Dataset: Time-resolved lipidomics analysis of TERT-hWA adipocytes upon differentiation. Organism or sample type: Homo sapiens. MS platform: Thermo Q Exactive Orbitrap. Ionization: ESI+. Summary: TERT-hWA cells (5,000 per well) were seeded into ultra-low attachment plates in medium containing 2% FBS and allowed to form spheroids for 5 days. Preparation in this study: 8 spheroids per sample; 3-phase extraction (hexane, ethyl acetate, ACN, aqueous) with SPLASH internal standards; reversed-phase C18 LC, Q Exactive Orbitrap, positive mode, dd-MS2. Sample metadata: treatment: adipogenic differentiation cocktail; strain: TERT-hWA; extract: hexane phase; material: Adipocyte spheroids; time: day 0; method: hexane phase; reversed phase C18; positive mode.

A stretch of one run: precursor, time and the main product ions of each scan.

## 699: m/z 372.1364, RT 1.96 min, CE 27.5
ABUNDANT [above 20% of base peak]: 65.934,97.006,98.985. LESS ABUNDANT [5-20%]: 54.931,55.962,82.946,90.977,107.967,111.910,120.003,174.993,187.926,236.160,269.268,283.927,322.777,327.079,340.852.

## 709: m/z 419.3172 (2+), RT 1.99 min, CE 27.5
ABUNDANT [above 20% of base peak]: 66.133,66.134,71.086,85.102,89.060,133.086,164.921,177.113. LESS ABUNDANT [5-20%]: 80.055,80.949,90.977,97.006,97.009,102.068,149.118,157.593,222.880,798.366.

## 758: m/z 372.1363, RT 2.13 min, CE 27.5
ABUNDANT [above 20% of base peak]: 53.954,55.900,60.059,80.949,82.946,90.977,97.007,98.985,164.921,174.992,327.079.

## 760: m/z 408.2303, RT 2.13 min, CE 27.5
ABUNDANT [above 20% of base peak]: 89.060,97.008,133.086,164.921,195.123,222.880,251.047. LESS ABUNDANT [5-20%]: 80.949,90.977,100.892,111.919,129.098,151.999,153.018,170.157,224.876,270.864,311.104.

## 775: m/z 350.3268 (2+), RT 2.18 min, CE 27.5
ABUNDANT [above 20% of base peak]: 65.638,65.640,89.060,133.086,151.097,164.921,224.876. LESS ABUNDANT [5-20%]: 57.071,71.086,80.949,87.045,90.977,97.006,97.009,103.040,119.071,165.076,222.880.

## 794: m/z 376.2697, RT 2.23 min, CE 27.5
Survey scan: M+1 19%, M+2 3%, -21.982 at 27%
ABUNDANT [above 20% of base peak]: 66.087,97.008,164.921,253.196,313.218. LESS ABUNDANT [5-20%]: 59.972,80.949,85.044,90.978,127.008,165.204,190.146,222.879,233.143,256.742,310.777,329.881,354.754.

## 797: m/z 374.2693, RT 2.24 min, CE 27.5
ABUNDANT [above 20% of base peak]: 97.006,98.985,164.921,187.112,227.128,306.852,329.212. LESS ABUNDANT [5-20%]: 66.083,80.949,90.977,97.009,136.987,148.879,174.993,176.990,180.896,269.190,292.194.

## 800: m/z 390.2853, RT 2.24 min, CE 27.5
ABUNDANT [above 20% of base peak]: 80.949,90.977,97.007,206.895,223.064. LESS ABUNDANT [5-20%]: 96.028,111.014,195.129,196.865,202.948,224.064.

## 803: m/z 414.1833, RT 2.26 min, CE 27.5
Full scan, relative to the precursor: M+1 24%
ABUNDANT [above 20% of base peak]: 71.087,75.904,80.949,82.946,89.061,90.977,97.008,146.060,164.921,212.976,228.743,271.154,327.079,369.126.

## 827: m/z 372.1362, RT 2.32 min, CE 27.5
ABUNDANT [above 20% of base peak]: 66.068,66.070,80.949,90.977,97.008,98.985,174.992,327.079. LESS ABUNDANT [5-20%]: 69.933,85.006,92.074,107.967,166.080,204.845,206.818,212.869,299.356,321.892.

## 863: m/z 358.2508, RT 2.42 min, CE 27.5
ABUNDANT [above 20% of base peak]: 91.055,97.006,149.024,164.921,215.084,222.879. LESS ABUNDANT [5-20%]: 66.928,90.977,96.923,97.009,191.071,205.087,209.081,232.908,275.141,322.276,331.770,351.947.

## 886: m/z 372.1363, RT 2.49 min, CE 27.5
ABUNDANT [above 20% of base peak]: 65.898,65.900,97.007,98.985. LESS ABUNDANT [5-20%]: 82.946,90.977,99.978,112.142,135.869,174.993,180.026,327.079.

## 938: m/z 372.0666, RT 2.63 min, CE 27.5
ABUNDANT [above 20% of base peak]: 71.086,89.060,97.007,98.985,174.993,327.079. LESS ABUNDANT [5-20%]: 309.125.

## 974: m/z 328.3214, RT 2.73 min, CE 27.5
ABUNDANT [above 20% of base peak]: 65.999,97.007,98.985,159.042,184.206. LESS ABUNDANT [5-20%]: 66.001,73.029,80.949,82.946,85.102,135.034,174.993,188.202,193.098,219.175,293.247,328.326. LOW ABUNDANCE [below 5%]: 209.173.

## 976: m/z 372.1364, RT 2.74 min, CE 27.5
ABUNDANT [above 20% of base peak]: 82.946,90.977,97.008,98.985,107.967,144.033,148.125,155.883,174.992,327.078,331.225.

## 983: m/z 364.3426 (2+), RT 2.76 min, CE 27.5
ABUNDANT [above 20% of base peak]: 66.071,89.060,90.977,151.097,164.921,306.852. LESS ABUNDANT [5-20%]: 73.029,82.946,97.007,107.071,133.086,158.964,180.895,241.217,248.746,251.049,252.051. LOW ABUNDANCE [below 5%]: 185.696.

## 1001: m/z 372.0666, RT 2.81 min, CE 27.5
ABUNDANT [above 20% of base peak]: 97.008,98.985,228.928. LESS ABUNDANT [5-20%]: 68.048,80.949,90.977,173.788,174.993,228.938,283.121,288.154,311.731,327.080.

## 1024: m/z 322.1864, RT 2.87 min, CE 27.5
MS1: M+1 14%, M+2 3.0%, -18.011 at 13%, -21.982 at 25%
ABUNDANT [above 20% of base peak]: 80.949,88.102,97.007,97.010,121.911,157.050,180.895,187.097,222.865,231.806,284.738,291.807.

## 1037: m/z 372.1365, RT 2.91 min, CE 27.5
ABUNDANT [above 20% of base peak]: 80.949,90.977,97.007,98.985,107.967,174.993,191.094,283.264,327.079.

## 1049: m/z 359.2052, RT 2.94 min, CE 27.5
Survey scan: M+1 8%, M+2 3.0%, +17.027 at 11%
ABUNDANT [above 20% of base peak]: 164.921,222.880. LESS ABUNDANT [5-20%]: 80.949,96.923,97.007,232.909. LOW ABUNDANCE [below 5%]: 91.055,92.058.

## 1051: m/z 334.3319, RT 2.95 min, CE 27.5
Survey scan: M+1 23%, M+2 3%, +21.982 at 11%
ABUNDANT [above 20% of base peak]: 57.071,80.949,82.945,85.102,89.060,90.977,97.006,97.009. LESS ABUNDANT [5-20%]: 71.086,72.979,81.900,109.078,129.891,134.878,167.010,180.961,229.244,291.154.

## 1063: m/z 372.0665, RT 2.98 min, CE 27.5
ABUNDANT [above 20% of base peak]: 91.058,97.007,98.985,174.993,251.001,327.079. LESS ABUNDANT [5-20%]: 85.047,90.056,90.977,124.913,202.233,265.725,283.265,294.226,296.356.

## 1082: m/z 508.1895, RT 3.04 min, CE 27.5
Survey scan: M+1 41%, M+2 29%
ABUNDANT [above 20% of base peak]: 97.008,133.143,158.964,208.927,299.062,306.852,312.919,369.812,375.730,399.667,435.257,444.278,489.705.

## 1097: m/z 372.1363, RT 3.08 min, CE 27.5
ABUNDANT [above 20% of base peak]: 65.998,66.000,90.977,97.008,98.985,174.993,327.080. LESS ABUNDANT [5-20%]: 52.907,73.029,82.946,91.058,107.967,133.105,175.861,182.031,265.094,268.942,271.109.

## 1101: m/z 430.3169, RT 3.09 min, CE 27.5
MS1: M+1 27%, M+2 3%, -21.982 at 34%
ABUNDANT [above 20% of base peak]: 80.949,90.977,158.964,226.952,311.295. LESS ABUNDANT [5-20%]: 82.946,97.009,164.921,181.050,199.061,294.879,430.323. LOW ABUNDANCE [below 5%]: 81.043,116.928,128.954,260.987,278.153,417.184.

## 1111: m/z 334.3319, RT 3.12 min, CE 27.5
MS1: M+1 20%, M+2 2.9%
ABUNDANT [above 20% of base peak]: 57.071,71.086,80.949,82.946,85.102,87.045,89.061,90.977,97.007,104.133,151.097,164.921,190.869,199.151,266.248,314.949. LESS ABUNDANT [5-20%]: 53.940,178.798.

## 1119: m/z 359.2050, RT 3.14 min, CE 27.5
ABUNDANT [above 20% of base peak]: 164.921,222.880. LESS ABUNDANT [5-20%]: 80.949,91.055,96.922,97.006,97.009,232.909. LOW ABUNDANCE [below 5%]: 342.215.

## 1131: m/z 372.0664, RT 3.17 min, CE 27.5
ABUNDANT [above 20% of base peak]: 51.930,76.935,77.958,80.949,90.977,91.058,97.005,97.009,98.985,174.992,200.152,218.244,251.001,255.713,280.145,327.078.

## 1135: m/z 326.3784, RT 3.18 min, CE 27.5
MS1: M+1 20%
ABUNDANT [above 20% of base peak]: 98.985,326.379. LESS ABUNDANT [5-20%]: 159.042,174.993. LOW ABUNDANCE [below 5%]: 59.050,80.949,97.006,97.009,164.921.

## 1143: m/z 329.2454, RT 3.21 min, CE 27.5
ABUNDANT [above 20% of base peak]: 98.985,159.042,329.246. LESS ABUNDANT [5-20%]: 174.993,176.990. LOW ABUNDANCE [below 5%]: 97.006.

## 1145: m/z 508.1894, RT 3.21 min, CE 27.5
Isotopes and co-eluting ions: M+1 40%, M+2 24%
ABUNDANT [above 20% of base peak]: 66.053,66.055,97.007. LESS ABUNDANT [5-20%]: 62.014,63.944,80.948,90.977,110.082,129.869,135.954,158.964,306.851,347.162,348.175,399.343.

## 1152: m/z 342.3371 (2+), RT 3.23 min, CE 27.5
ABUNDANT [above 20% of base peak]: 66.410,66.412,80.949,90.977,164.921. LESS ABUNDANT [5-20%]: 56.640,61.448,66.416,66.418,66.419,66.421,97.007,158.964,216.923,222.483,306.852,445.917,508.410.

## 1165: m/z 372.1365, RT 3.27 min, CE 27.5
ABUNDANT [above 20% of base peak]: 90.977,91.058,97.006,97.009,98.985,110.965,110.979,120.972,137.037,139.166,159.042,164.920,174.993,175.223,291.146,327.078.

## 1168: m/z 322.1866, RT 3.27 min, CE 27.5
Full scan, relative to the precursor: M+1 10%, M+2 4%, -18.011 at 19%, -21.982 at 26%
ABUNDANT [above 20% of base peak]: 50.026,64.926,64.971,80.949,89.060,97.008,107.967,129.912,157.050,170.886,179.043,187.097,189.962,212.242,250.926,256.061,295.734,299.063.

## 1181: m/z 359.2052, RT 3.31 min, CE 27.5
ABUNDANT [above 20% of base peak]: 164.921,222.880. LESS ABUNDANT [5-20%]: 80.949,96.922,97.009,232.908. LOW ABUNDANCE [below 5%]: 90.055,91.055.

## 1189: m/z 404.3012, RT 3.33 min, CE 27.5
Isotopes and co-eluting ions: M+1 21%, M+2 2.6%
ABUNDANT [above 20% of base peak]: 65.978,65.980,80.949,82.946,90.977,97.008,164.921,284.871,306.852. LESS ABUNDANT [5-20%]: 129.019,146.102,149.826,165.877,176.843,197.989,208.892,218.920,273.013.

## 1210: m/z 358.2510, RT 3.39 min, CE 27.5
ABUNDANT [above 20% of base peak]: 91.055,97.007,149.024,164.921,215.083,222.880. LESS ABUNDANT [5-20%]: 57.071,96.922,123.117,202.126,209.081,231.218,232.908,241.897,271.147,275.140,293.704.

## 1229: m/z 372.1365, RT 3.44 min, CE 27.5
ABUNDANT [above 20% of base peak]: 57.890,68.912,82.946,90.977,91.058,97.008,98.985,174.992,180.106,251.000,278.228,304.155,327.078.

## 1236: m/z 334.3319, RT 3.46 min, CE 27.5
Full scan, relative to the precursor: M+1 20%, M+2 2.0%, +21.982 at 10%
ABUNDANT [above 20% of base peak]: 57.071,71.086,80.949,82.946,85.102,89.060,90.977,97.006,97.009,215.128,254.920. LESS ABUNDANT [5-20%]: 146.994,214.997,275.319.

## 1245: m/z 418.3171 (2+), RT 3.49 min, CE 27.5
ABUNDANT [above 20% of base peak]: 66.411,66.413,66.415,90.977,97.008,164.921,197.081,222.880,224.877,232.908. LESS ABUNDANT [5-20%]: 80.949,96.922,174.928,215.476,335.400,427.720,582.765,663.965.

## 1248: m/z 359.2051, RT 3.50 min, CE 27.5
ABUNDANT [above 20% of base peak]: 164.921,222.880,341.212. LESS ABUNDANT [5-20%]: 91.055,97.006,232.908. LOW ABUNDANCE [below 5%]: 96.923.

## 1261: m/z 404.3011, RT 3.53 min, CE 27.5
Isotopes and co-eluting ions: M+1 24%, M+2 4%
ABUNDANT [above 20% of base peak]: 57.071,80.949,82.946,90.977,97.006,164.921,171.138,172.142,306.852. LESS ABUNDANT [5-20%]: 67.943,131.923,205.944,256.824,284.315,286.199,307.012,307.028,346.716.

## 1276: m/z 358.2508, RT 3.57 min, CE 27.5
ABUNDANT [above 20% of base peak]: 91.055,97.008,149.024,164.921,215.084,222.879,232.909. LESS ABUNDANT [5-20%]: 80.949,83.889,96.923,134.131,159.021,209.081,248.064,275.141.

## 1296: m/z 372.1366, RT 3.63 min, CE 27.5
ABUNDANT [above 20% of base peak]: 54.071,82.946,90.977,91.058,97.008,98.985,164.921,174.992,221.196,251.001,327.079,356.440.

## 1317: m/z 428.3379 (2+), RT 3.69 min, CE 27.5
ABUNDANT [above 20% of base peak]: 71.086,85.102,87.045,164.921. LESS ABUNDANT [5-20%]: 66.172,66.174,80.949,102.128,135.081,153.092,161.097,177.092,221.118,224.877,227.128,232.908,259.206,309.280.

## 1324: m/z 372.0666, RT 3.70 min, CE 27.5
ABUNDANT [above 20% of base peak]: 65.999,82.946,97.006,98.985,174.993,327.079. LESS ABUNDANT [5-20%]: 65.997,81.008,90.105,90.977,97.009,133.087,164.921,182.048,229.034,247.131,247.742.

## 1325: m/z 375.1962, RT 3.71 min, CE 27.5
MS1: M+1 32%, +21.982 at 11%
ABUNDANT [above 20% of base peak]: 375.196. LESS ABUNDANT [5-20%]: 164.921,306.852. LOW ABUNDANCE [below 5%]: 69.944,90.977,93.861,97.006,97.009,105.965,180.895,219.175,253.912,300.076,303.841.

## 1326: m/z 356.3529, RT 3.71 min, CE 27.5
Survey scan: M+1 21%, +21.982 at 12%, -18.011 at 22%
ABUNDANT [above 20% of base peak]: 66.051,90.977,97.008,161.096,220.935,249.185. LESS ABUNDANT [5-20%]: 57.071,123.117,128.955,155.151,164.921,176.120,177.091,200.952,250.787,338.073,356.353.

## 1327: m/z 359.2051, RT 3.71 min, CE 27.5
ABUNDANT [above 20% of base peak]: 164.921,222.880. LESS ABUNDANT [5-20%]: 80.949,97.005,97.009,232.909. LOW ABUNDANCE [below 5%]: 91.055,149.024,171.138,290.868.

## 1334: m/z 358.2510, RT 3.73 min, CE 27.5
ABUNDANT [above 20% of base peak]: 91.055,97.008,149.024,164.921,215.084,222.880,358.247. LESS ABUNDANT [5-20%]: 60.911,77.098,90.977,96.922,138.913,159.021,191.071,209.081,232.909,275.141,316.966.

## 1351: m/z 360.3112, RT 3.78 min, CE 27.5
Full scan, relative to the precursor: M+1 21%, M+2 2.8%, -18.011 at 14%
ABUNDANT [above 20% of base peak]: 80.949,97.008,164.921,224.876. LESS ABUNDANT [5-20%]: 96.905,97.005,107.967,166.917.

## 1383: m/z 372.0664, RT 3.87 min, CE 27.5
ABUNDANT [above 20% of base peak]: 65.907,97.007,98.985,174.993,327.079. LESS ABUNDANT [5-20%]: 65.908,74.909,82.946,90.977,91.058,107.967,130.160,277.825,346.874,367.815.

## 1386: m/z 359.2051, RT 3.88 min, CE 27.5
ABUNDANT [above 20% of base peak]: 164.921,222.879,232.908. LESS ABUNDANT [5-20%]: 66.061,66.063,80.949,96.922,97.007,149.024.

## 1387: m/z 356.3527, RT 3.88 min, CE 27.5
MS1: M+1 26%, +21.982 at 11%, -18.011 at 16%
ABUNDANT [above 20% of base peak]: 90.977,97.007,161.096,168.080,177.091,220.935,249.185. LESS ABUNDANT [5-20%]: 58.049,69.904,164.921,179.059,193.204,221.997,288.255.

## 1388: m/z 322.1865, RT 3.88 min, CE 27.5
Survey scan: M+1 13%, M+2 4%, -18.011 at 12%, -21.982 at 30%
ABUNDANT [above 20% of base peak]: 80.949,89.060,97.008,110.055,114.149,153.067,180.894,187.097,243.767,279.151. LESS ABUNDANT [5-20%]: 64.946,86.111,203.834.

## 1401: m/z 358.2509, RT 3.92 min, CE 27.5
ABUNDANT [above 20% of base peak]: 91.055,97.008,149.024,164.921,215.084,222.880,358.247. LESS ABUNDANT [5-20%]: 57.071,77.905,97.005,99.011,132.047,142.032,159.021,232.909,254.027,275.142,317.180.

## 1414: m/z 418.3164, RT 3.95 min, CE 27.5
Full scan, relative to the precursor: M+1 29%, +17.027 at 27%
ABUNDANT [above 20% of base peak]: 90.977,97.006,164.921,222.880. LESS ABUNDANT [5-20%]: 54.037,80.949,156.815,220.803,224.877,234.157,312.364,402.306.

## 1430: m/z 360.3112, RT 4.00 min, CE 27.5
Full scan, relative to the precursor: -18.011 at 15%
ABUNDANT [above 20% of base peak]: 80.949,97.005,97.009,164.921,224.877. LESS ABUNDANT [5-20%]: 50.017,65.095,107.967,219.750,232.908,316.996.

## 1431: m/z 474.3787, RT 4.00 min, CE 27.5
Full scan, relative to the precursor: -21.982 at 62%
ABUNDANT [above 20% of base peak]: 88.076,88.113. LESS ABUNDANT [5-20%]: 70.066,97.007,164.921. LOW ABUNDANCE [below 5%]: 222.880.

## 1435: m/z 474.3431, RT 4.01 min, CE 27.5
ABUNDANT [above 20% of base peak]: 88.076,88.113. LESS ABUNDANT [5-20%]: 70.066,97.007,222.880. LOW ABUNDANCE [below 5%]: 164.921.

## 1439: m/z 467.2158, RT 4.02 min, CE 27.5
ABUNDANT [above 20% of base peak]: 80.949. LESS ABUNDANT [5-20%]: 97.006,97.009,164.921,293.172,409.257.

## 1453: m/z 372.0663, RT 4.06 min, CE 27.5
ABUNDANT [above 20% of base peak]: 82.946,90.977,91.058,92.058,97.006,98.985,107.968,144.832,174.993,246.111,251.000,327.078. LESS ABUNDANT [5-20%]: 54.055,56.028.

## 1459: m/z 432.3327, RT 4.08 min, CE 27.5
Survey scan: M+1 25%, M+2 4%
ABUNDANT [above 20% of base peak]: 65.895,65.898,65.899,97.006. LESS ABUNDANT [5-20%]: 61.049,65.900,97.009,176.882,286.930,372.796.

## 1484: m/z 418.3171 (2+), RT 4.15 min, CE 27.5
ABUNDANT [above 20% of base peak]: 65.715,97.008,164.921,222.880,224.877. LESS ABUNDANT [5-20%]: 65.716,80.949,90.977,99.081,232.908,271.190,326.112,341.214,363.400,381.572,412.717,494.994,596.129.

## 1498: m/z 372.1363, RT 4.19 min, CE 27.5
ABUNDANT [above 20% of base peak]: 90.977,91.058,97.005,97.008,98.985,107.967,174.993,327.078. LESS ABUNDANT [5-20%]: 66.932,70.965,82.946,207.876,221.949,286.011,304.786,356.071.

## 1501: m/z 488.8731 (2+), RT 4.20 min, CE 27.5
ABUNDANT [above 20% of base peak]: 80.949,90.977,158.964,216.923,226.952. LESS ABUNDANT [5-20%]: 97.006,97.009,102.128,294.880. LOW ABUNDANCE [below 5%]: 73.496,123.972,126.676,154.087,640.978,749.256,775.503,778.128,869.127.

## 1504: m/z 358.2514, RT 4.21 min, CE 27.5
ABUNDANT [above 20% of base peak]: 91.055,97.008,149.024,164.921,215.084,222.880,232.909,275.141. LESS ABUNDANT [5-20%]: 57.071,80.949,90.977,96.922,105.899,121.029,159.021,177.091,178.095,209.081.

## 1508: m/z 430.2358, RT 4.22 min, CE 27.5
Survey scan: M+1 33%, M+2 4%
ABUNDANT [above 20% of base peak]: 311.295,389.210. LESS ABUNDANT [5-20%]: 66.002,90.977,158.964. LOW ABUNDANCE [below 5%]: 226.952,430.238.

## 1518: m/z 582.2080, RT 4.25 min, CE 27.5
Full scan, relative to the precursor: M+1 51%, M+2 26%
ABUNDANT [above 20% of base peak]: 66.010,66.012,97.007. LESS ABUNDANT [5-20%]: 68.937,69.024,74.067,78.981,110.864,120.083,150.816,159.017,210.981,355.069,388.928,451.928,495.130,512.110,530.727.

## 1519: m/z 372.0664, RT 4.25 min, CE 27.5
ABUNDANT [above 20% of base peak]: 57.071,82.945,90.977,91.058,97.006,98.985,107.968,124.140,141.913,159.042,174.992,251.001,268.978,273.902,277.696,286.010,327.079,346.067.

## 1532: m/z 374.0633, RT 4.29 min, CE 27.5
ABUNDANT [above 20% of base peak]: 57.071,98.985,177.091,245.118,301.180. LESS ABUNDANT [5-20%]: 90.977,97.008,97.102,115.154,121.029,159.042,174.993,224.165,231.934,248.135,303.809,305.175,361.239.

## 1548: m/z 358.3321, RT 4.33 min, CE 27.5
ABUNDANT [above 20% of base peak]: 91.055,149.024,164.921,215.084,222.880. LESS ABUNDANT [5-20%]: 96.922,97.008,209.081,232.908,275.142. LOW ABUNDANCE [below 5%]: 159.021,250.146,290.050.

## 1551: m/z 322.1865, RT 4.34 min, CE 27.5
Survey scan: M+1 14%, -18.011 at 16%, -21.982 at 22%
ABUNDANT [above 20% of base peak]: 61.077,71.086,80.001,89.060,97.006,151.865,157.050,161.081,180.894,181.017,187.097,271.286.

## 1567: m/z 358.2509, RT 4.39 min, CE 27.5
ABUNDANT [above 20% of base peak]: 91.055,149.024,164.921,215.084,222.880,232.908. LESS ABUNDANT [5-20%]: 61.944,72.070,77.967,97.007,155.839,164.961,240.155,275.141.
